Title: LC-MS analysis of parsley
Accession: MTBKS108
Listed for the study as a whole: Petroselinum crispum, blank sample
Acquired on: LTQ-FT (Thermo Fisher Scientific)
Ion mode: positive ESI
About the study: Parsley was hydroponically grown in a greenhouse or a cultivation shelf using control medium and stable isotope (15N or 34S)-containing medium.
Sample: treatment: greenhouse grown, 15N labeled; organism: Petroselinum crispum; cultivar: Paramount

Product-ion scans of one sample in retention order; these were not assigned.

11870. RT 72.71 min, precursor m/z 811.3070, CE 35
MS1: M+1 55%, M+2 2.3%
752.4998(38)
750.6125(58)
727.3643(36)
712.7299(44)
649.7564(70)
609.2241(33)
600.3949(35)
595.3094(52)
590.5935(100)
553.8223(53)
540.8623(33)
524.5450(46)
426.1393(37)
403.7520(36)
314.2940(61)

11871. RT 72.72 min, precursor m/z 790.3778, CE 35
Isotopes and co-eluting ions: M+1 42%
773.7927(15)
755.5392(16)
744.9529(22)
741.5352(28)
740.0095(38)
733.1885(60)
731.0720(14)
701.3659(18)
661.0896(15)
659.4384(27)
619.4243(25)
617.2382(59)
611.4324(32)
597.3298(38)
589.3914(61)
583.5787(100)
582.7707(49)
577.0179(23)
569.3760(42)
551.1505(18)
530.4853(28)
525.6067(18)
511.5026(28)
481.4138(21)
457.2260(22)
435.3547(22)
409.1927(57)
396.4428(28)

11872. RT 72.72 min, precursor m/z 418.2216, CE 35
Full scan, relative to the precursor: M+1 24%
387.0351(100)
369.1567(5)
281.1603(6)
266.9781(3)

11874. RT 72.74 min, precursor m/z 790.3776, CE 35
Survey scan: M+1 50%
773.3671(100)
760.5667(61)
759.9432(23)
754.6020(31)
705.2108(37)
687.0390(19)
673.8372(29)
669.1885(53)
659.1192(23)
633.1808(63)
628.3902(81)
612.8675(28)
603.0065(45)
561.4432(32)
548.3212(35)
505.3365(37)
471.5571(27)
441.3070(30)
431.1971(61)
415.2665(35)
405.2091(15)
353.0656(43)
331.4011(37)
295.1992(60)

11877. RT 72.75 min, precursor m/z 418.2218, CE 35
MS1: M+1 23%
387.0482(100)
369.3206(6)
281.0681(7)
267.1673(4)

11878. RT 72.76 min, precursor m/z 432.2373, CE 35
415.2047(3)
414.2667(5)
413.3678(3)
387.1864(100)
386.4546(6)
369.2121(11)
281.1068(12)
267.0337(4)
263.0179(4)

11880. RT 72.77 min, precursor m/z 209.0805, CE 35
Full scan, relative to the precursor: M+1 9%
191.0534(56)
181.1014(12)
179.1489(9)
178.0160(8)
177.0437(23)
173.2009(4)
167.9216(4)
167.1032(16)
166.1655(3)
164.9934(8)
163.0788(10)
153.0056(80)
151.0231(100)
149.1396(14)
147.1420(5)
138.8391(2)
135.0975(8)
133.0075(3)
131.0954(2)
124.9360(5)
120.9587(2)
102.9735(3)
83.0979(2)

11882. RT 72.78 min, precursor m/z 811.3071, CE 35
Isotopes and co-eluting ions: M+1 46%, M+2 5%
795.4471(43)
794.4573(100)
790.5784(10)
754.2447(9)
725.3850(9)
683.5303(33)
663.0596(14)
655.3733(10)
651.3188(74)
647.2023(17)
637.7669(11)
633.4627(16)
625.3265(56)
611.4539(17)
609.3984(14)
561.4510(6)
549.4302(16)
519.1124(16)
471.2827(25)
462.5288(11)
457.0505(16)
451.0259(28)
433.4529(34)
427.2654(45)
423.4728(13)
413.2029(12)
409.4163(9)
407.3586(8)
369.1129(26)
361.3374(15)
293.3647(26)
279.1033(21)
270.9510(19)

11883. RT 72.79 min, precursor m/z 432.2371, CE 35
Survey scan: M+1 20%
415.1441(3)
387.1080(100)
369.1953(8)
281.0216(10)
267.0977(4)
263.0248(4)

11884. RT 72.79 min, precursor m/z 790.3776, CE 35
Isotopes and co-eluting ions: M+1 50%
774.5380(84)
748.4783(25)
733.2581(81)
658.3627(21)
617.4225(100)
616.6114(83)
610.0988(38)
608.1238(31)
601.1411(24)
581.1909(19)
508.4585(23)
497.4633(88)
445.0143(25)
407.1449(23)
350.9911(24)
336.2691(43)
311.1415(58)
278.0852(22)

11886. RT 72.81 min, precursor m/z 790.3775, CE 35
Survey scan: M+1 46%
774.7150(41)
773.0345(65)
734.8317(78)
706.1877(92)
686.2130(62)
606.5348(40)
598.8770(100)
568.5557(49)
463.7485(37)
359.3747(92)
285.8329(25)

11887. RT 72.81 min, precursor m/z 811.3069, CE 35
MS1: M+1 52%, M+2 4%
795.4897(100)
781.1674(70)
779.4985(18)
769.5723(44)
767.5123(30)
707.6271(21)
682.0186(28)
681.0165(96)
678.8367(12)
665.2574(47)
661.4818(26)
651.4050(48)
650.6343(81)
634.6184(20)
549.2042(19)
547.2357(18)
427.1819(27)
425.1904(40)
409.3373(33)
379.2089(16)
353.2595(22)
315.1885(54)
313.0551(17)
279.2248(11)
271.1931(28)

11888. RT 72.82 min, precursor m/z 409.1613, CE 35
399.9032(5)
394.2171(4)
391.3293(31)
390.3666(100)
379.3473(12)
376.8277(6)
373.1640(4)
372.3724(2)
367.8795(3)
363.0570(3)
361.0294(2)
352.7559(6)
351.2719(10)
347.7344(4)
335.0060(3)
332.7100(13)
321.3939(3)
314.1144(9)
290.0573(5)
289.0606(100)
280.9155(4)
268.7707(3)
250.9531(2)
245.2404(2)
228.9554(5)
209.1398(3)
190.1145(6)
169.0933(12)
158.0180(3)

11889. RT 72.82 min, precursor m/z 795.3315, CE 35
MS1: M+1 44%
777.3593(4)
776.6153(10)
755.2675(5)
722.1116(2)
693.3066(7)
647.4760(2)
633.5768(11)
614.9263(2)
613.1630(2)
578.0158(4)
539.1305(4)
489.4616(5)
409.1218(100)
365.1824(5)
362.2270(2)
305.1195(3)

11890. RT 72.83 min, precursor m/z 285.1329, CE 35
271.1765(7)
270.0463(57)
268.2174(9)
267.2314(100)
258.2598(5)
257.1656(15)
253.1181(33)
248.9751(5)
243.1559(20)
239.1506(20)
229.0782(8)
226.2882(5)
225.0962(23)
223.0492(12)
211.1388(7)
207.1800(6)
201.1282(6)
196.8597(10)
195.0047(12)
190.7768(4)
189.1251(5)
187.1213(7)
183.0865(11)
171.1271(11)
169.2018(6)
167.0974(7)
164.9693(30)
163.1030(9)
161.1169(7)
155.0411(8)
146.9969(11)
125.1320(6)
122.9291(12)
120.9664(11)
107.0829(5)
105.0188(4)

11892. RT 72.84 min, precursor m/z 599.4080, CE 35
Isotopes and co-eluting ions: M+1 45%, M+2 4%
581.3288(53)
563.4904(7)
545.4379(2)
525.4165(3)
507.3901(100)
493.5308(4)
489.4292(3)
441.1401(9)
431.2011(2)
419.3727(2)
405.9758(3)
401.3340(3)
391.4009(5)
377.1619(3)
373.3500(3)
365.4041(3)
364.3098(5)
355.3437(2)
311.3527(3)
299.1733(5)
295.0342(3)
287.3078(3)
285.1834(3)
281.2301(5)
279.2340(3)
275.1678(2)
273.2088(4)
259.2266(3)
249.1544(3)
247.1934(2)
241.2525(2)
237.2607(2)
233.1256(3)
221.1462(18)
209.1530(3)
207.0432(4)

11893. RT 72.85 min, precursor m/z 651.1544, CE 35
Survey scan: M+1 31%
565.0436(5)
519.0864(63)
501.1680(2)
475.2174(3)
433.0806(4)
403.0613(2)
271.0631(100)

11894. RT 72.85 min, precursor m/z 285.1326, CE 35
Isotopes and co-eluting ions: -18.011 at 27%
271.1207(5)
270.1620(38)
267.2871(100)
258.1564(7)
257.2942(17)
253.1885(32)
249.2352(6)
243.2668(11)
242.2417(9)
239.0986(20)
237.2340(6)
232.9726(4)
229.2706(6)
228.0314(5)
225.1254(20)
222.9908(15)
220.9634(4)
214.1105(8)
212.2112(4)
211.0264(10)
197.1457(12)
186.8878(14)
183.1027(20)
181.2259(5)
179.0844(5)
171.0719(7)
167.0446(10)
164.9172(43)
163.0147(19)
161.0419(6)
154.9828(11)
149.0531(7)
146.9886(11)
123.0489(17)
120.9961(25)
92.9413(8)

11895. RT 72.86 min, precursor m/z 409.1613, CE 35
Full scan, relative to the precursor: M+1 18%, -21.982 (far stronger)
391.3795(33)
390.3729(76)
381.1915(6)
380.2654(3)
379.0980(4)
363.2194(3)
362.1552(3)
355.7174(4)
351.1353(4)
349.2542(4)
347.2979(3)
335.0244(7)
325.3291(2)
319.2681(2)
289.1901(100)
279.3446(3)
263.2130(2)
237.2936(3)
227.0707(6)
201.0093(5)
184.2138(3)
169.0932(10)

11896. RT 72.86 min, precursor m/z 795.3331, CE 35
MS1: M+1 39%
777.5588(3)
409.2108(100)
377.2674(2)
353.0816(2)
250.1909(2)

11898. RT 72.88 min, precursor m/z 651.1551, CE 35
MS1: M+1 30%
565.0357(6)
519.0832(56)
475.1556(3)
433.1190(4)
403.0801(2)
271.0490(100)

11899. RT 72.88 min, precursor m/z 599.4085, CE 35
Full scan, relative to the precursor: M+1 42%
581.4551(56)
563.4460(11)
539.3507(3)
525.4974(4)
507.4562(100)
493.4555(5)
489.2866(5)
467.2961(4)
441.2664(7)
423.2643(3)
406.2475(3)
401.2863(4)
377.2393(5)
373.3447(4)
369.1448(2)
364.1837(6)
359.0765(3)
355.3283(3)
353.3652(2)
311.3008(2)
305.1309(3)
299.2357(2)
287.2576(4)
281.3044(4)
275.1465(3)
273.1875(3)
259.0645(2)
255.1495(3)
246.9055(2)
237.1835(3)
235.0947(4)
233.1945(5)
221.1392(12)
209.0738(3)
203.1222(3)
194.9674(2)

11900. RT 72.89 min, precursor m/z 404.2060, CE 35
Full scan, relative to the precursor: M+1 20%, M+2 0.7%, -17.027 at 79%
388.9991(31)
387.6605(5)
379.2227(2)
360.9667(2)
346.2213(100)
318.2610(4)
286.7092(6)
286.0809(50)
255.1596(3)
227.1972(2)
199.1460(3)
185.1478(3)
151.0649(6)
123.0826(3)

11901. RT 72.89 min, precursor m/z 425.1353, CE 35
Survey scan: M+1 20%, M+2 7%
412.1483(12)
411.0600(12)
410.2596(11)
409.2857(45)
408.3368(100)
407.4216(56)
404.8128(16)
397.1805(13)
389.4362(14)
380.1653(21)
377.1712(23)
365.2503(81)
362.2679(15)
341.4057(63)
337.1417(42)
325.0648(47)
307.2648(19)
296.3058(31)
294.7621(29)
293.2310(11)
289.8241(10)
289.0342(12)
272.0782(25)
267.0469(20)
253.2113(19)
241.1889(27)
237.2138(21)
233.2682(34)
231.1657(12)
221.1398(14)
208.8222(11)
207.2249(36)
205.1440(12)
203.2149(18)
175.0464(13)
156.9141(26)

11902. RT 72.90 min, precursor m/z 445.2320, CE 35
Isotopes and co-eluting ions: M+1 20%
429.0624(100)
428.4314(18)
427.2916(74)
413.9852(8)
410.4716(4)
409.2536(12)
403.2890(12)
401.7963(5)
399.1726(21)
389.3904(4)
385.6572(9)
371.9681(3)
371.3549(8)
370.1572(4)
362.3875(4)
341.1619(11)
327.2782(5)
315.3339(5)
314.2703(7)
313.0989(5)
312.3063(3)
299.1664(6)
297.2342(3)
281.3423(4)
262.9931(6)
261.0301(3)
255.0297(8)
254.0972(3)
253.0410(5)
251.1472(8)
241.2814(6)
234.1281(4)
232.0376(3)
220.0199(6)
148.1236(4)
137.0994(7)

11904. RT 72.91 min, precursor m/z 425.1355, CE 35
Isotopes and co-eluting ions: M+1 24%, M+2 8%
417.1667(15)
408.2253(92)
407.0146(100)
402.8370(6)
396.8928(6)
394.1546(9)
379.2833(6)
376.1554(10)
375.4283(10)
368.3962(26)
366.3017(24)
365.2438(20)
362.0382(20)
361.0867(10)
353.3516(6)
351.2917(33)
337.9377(22)
327.1502(6)
311.3021(6)
310.0369(11)
308.2611(6)
307.3561(74)
293.9077(10)
285.2944(21)
269.3132(6)
266.0008(6)
254.0477(10)
248.9496(6)
239.0659(7)
237.0865(20)
217.1214(7)
215.1970(6)
208.9332(6)
194.2428(25)
191.2091(22)
167.1444(9)

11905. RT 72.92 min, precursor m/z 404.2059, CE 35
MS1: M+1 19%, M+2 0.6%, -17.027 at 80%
389.2185(14)
388.4668(14)
370.4373(3)
360.0679(8)
346.2233(100)
342.3689(4)
302.8531(3)
286.2906(24)
283.8543(2)
206.2347(3)
181.1966(3)
154.8031(3)

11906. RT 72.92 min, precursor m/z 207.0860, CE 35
198.2025(2)
192.0798(17)
190.9706(3)
189.0043(71)
179.1025(25)
176.9973(19)
176.0575(100)
174.9896(18)
165.0610(5)
163.0912(3)
161.1213(11)
151.0663(87)
148.9938(7)
147.0096(16)
145.0568(24)
136.9621(4)
133.0020(33)
128.9690(16)
123.1243(4)
111.0270(5)
109.0070(5)
98.9238(3)
88.9592(14)
82.9854(3)
68.9893(3)

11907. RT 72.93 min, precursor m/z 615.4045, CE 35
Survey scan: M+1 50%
597.3977(56)
579.0523(7)
557.5339(4)
539.3976(3)
523.3154(100)
509.3948(6)
505.4312(7)
465.1546(4)
457.3239(3)
439.4527(2)
417.3629(4)
391.3508(2)
389.3587(6)
375.2704(3)
373.2755(2)
371.2159(2)
363.2253(4)
337.2905(2)
327.2293(5)
323.1966(3)
311.2132(4)
287.2831(5)
275.2143(2)
272.9482(2)
271.1324(3)
259.2828(2)
233.1685(2)
220.9864(12)
209.2269(2)
203.2520(2)
183.0960(2)

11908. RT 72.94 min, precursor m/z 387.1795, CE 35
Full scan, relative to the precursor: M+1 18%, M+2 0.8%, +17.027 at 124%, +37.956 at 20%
380.0298(7)
378.2083(16)
371.3188(100)
370.0381(4)
357.3717(6)
352.9207(13)
342.7627(37)
327.1663(7)
321.2095(6)
319.1590(11)
316.2779(4)
305.0688(14)
289.2281(5)
283.0471(50)
281.7144(40)
277.3218(13)
267.3113(18)
266.0939(20)
265.1176(45)
264.2319(6)
262.9423(4)
255.1382(16)
235.0993(24)
234.0558(33)
227.0808(4)
225.2596(5)
222.7780(22)
209.0595(5)
193.0540(3)
165.1603(19)
145.8609(4)
139.1284(7)
129.0253(6)
126.8771(27)
120.0738(13)
118.9803(11)

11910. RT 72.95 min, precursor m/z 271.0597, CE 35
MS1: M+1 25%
256.2315(3)
253.0375(100)
242.9224(17)
235.1365(4)
230.0742(4)
229.0092(46)
227.0607(4)
225.0344(27)
223.1128(4)
217.1985(5)
213.1504(7)
211.1328(14)
210.0814(4)
203.1160(33)
197.2132(4)
183.0893(3)
181.0699(6)
175.1823(6)
173.1787(8)
171.1785(3)
170.1567(5)
169.0512(5)
162.9426(7)
159.1940(6)
156.9234(5)
153.0056(75)
145.0262(17)
143.0303(5)
141.0869(5)
136.9800(4)
130.9931(5)
120.8819(6)
119.1019(10)
109.1101(4)
95.0751(5)
81.0871(5)

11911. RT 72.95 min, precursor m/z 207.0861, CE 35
197.9986(2)
192.0851(12)
189.0003(100)
179.0739(22)
177.1361(21)
176.0221(83)
174.9497(11)
171.0059(2)
166.0060(3)
164.9991(7)
163.1470(5)
160.9811(9)
151.0149(89)
148.9759(4)
146.9382(26)
144.9945(26)
136.9112(3)
133.0748(40)
128.9883(18)
118.8526(2)
110.9677(6)
108.9174(3)
89.0232(17)
82.9617(3)
68.9063(4)

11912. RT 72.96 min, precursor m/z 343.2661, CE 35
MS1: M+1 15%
325.2123(100)
307.3041(3)
297.1183(2)

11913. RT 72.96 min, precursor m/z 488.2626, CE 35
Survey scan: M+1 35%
474.1084(13)
470.9100(24)
470.0805(55)
453.1798(11)
446.4655(4)
445.7538(7)
444.2856(10)
443.3000(5)
442.2230(100)
441.2474(25)
438.8524(5)
431.2808(4)
425.1352(33)
418.0454(7)
388.2264(7)
381.2550(4)
379.2616(13)
372.2488(14)
368.2189(34)
365.1448(4)
362.2890(10)
351.2529(6)
349.3424(12)
310.1288(5)
305.1339(20)
303.1948(9)
290.9500(4)
269.9350(7)
251.9661(4)
240.2166(9)
224.2650(4)
212.9147(9)
209.1627(4)
191.0800(4)
185.2204(5)
175.0839(8)

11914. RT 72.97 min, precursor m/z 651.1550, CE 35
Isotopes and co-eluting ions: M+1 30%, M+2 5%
634.3282(2)
633.2623(3)
566.0359(9)
520.0755(92)
519.0590(25)
476.0506(4)
453.2881(8)
439.1572(2)
434.1723(9)
432.9990(2)
314.0681(3)
272.1187(97)
271.0529(100)

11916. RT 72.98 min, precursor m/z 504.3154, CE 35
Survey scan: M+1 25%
494.6613(14)
487.3614(8)
481.2483(8)
469.3611(95)
461.3428(12)
459.0598(13)
458.2556(22)
441.1059(100)
426.8487(25)
423.2731(11)
416.9306(10)
411.9458(7)
390.9666(29)
386.2163(13)
372.8939(15)
352.4136(15)
338.7787(9)
325.2199(64)
324.1872(7)
322.2047(10)
312.8108(12)
309.8130(34)
272.0528(16)
270.9514(31)
264.1659(12)
249.1305(16)
242.9710(11)
240.0631(10)
233.2929(10)
227.2289(23)
224.1273(12)
223.1868(20)
220.1069(37)
173.1711(31)
168.8056(27)
164.8764(12)

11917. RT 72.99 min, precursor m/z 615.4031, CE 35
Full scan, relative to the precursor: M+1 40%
598.4420(88)
584.2368(3)
580.4564(17)
558.4196(4)
551.0084(3)
542.4023(12)
541.5628(5)
540.4770(3)
524.4090(100)
523.3121(16)
510.3599(11)
506.3602(12)
492.4146(3)
457.7596(4)
453.4501(3)
445.3243(5)
430.2432(4)
418.3751(5)
415.4040(3)
390.3220(6)
378.2084(3)
361.3570(3)
360.2548(3)
359.1901(3)
354.3375(3)
347.2732(2)
326.2329(4)
325.0768(3)
299.1946(2)
260.0539(2)
257.2306(2)
235.2183(3)
232.9959(2)
223.8009(3)
222.2690(3)
209.0235(3)

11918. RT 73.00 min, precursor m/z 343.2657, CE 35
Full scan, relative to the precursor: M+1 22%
325.2110(100)
307.1537(4)
297.0850(3)

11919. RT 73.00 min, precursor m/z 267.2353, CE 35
250.9967(12)
249.1554(96)
238.7842(28)
231.2163(11)
225.0553(10)
223.0400(3)
221.0301(99)
219.1211(35)
210.9795(3)
209.0282(18)
207.1382(13)
203.1332(8)
193.2153(4)
191.1155(5)
179.0349(4)
175.1520(10)
173.1978(7)
169.0116(26)
163.0677(3)
155.1412(3)
148.9777(9)
146.9595(27)
134.8214(6)
129.0687(25)
125.0332(3)
123.0121(13)
121.0708(100)
110.9609(8)
108.9778(7)
105.0732(40)
102.9521(4)
93.0117(4)
90.9061(6)
86.9956(3)
83.0478(5)
81.0564(4)

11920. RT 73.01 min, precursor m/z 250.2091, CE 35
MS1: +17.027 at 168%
241.1587(4)
235.2853(4)
233.1110(6)
232.1744(100)
231.2576(2)
226.8019(5)
222.2079(50)
221.0672(4)
209.0229(18)
208.1485(3)
207.0733(10)
206.0117(5)
204.0082(12)
194.1648(6)
192.9816(12)
190.0862(9)
188.9320(8)
187.1380(8)
176.1399(30)
174.0373(100)
172.8018(34)
170.9832(4)
167.9579(5)
162.0700(14)
147.1934(3)
144.0822(6)
132.1233(5)
125.0879(5)
117.8517(6)
116.9104(3)
116.1014(26)
114.9804(29)
106.0786(3)
105.1114(3)
98.0494(2)
97.1024(5)
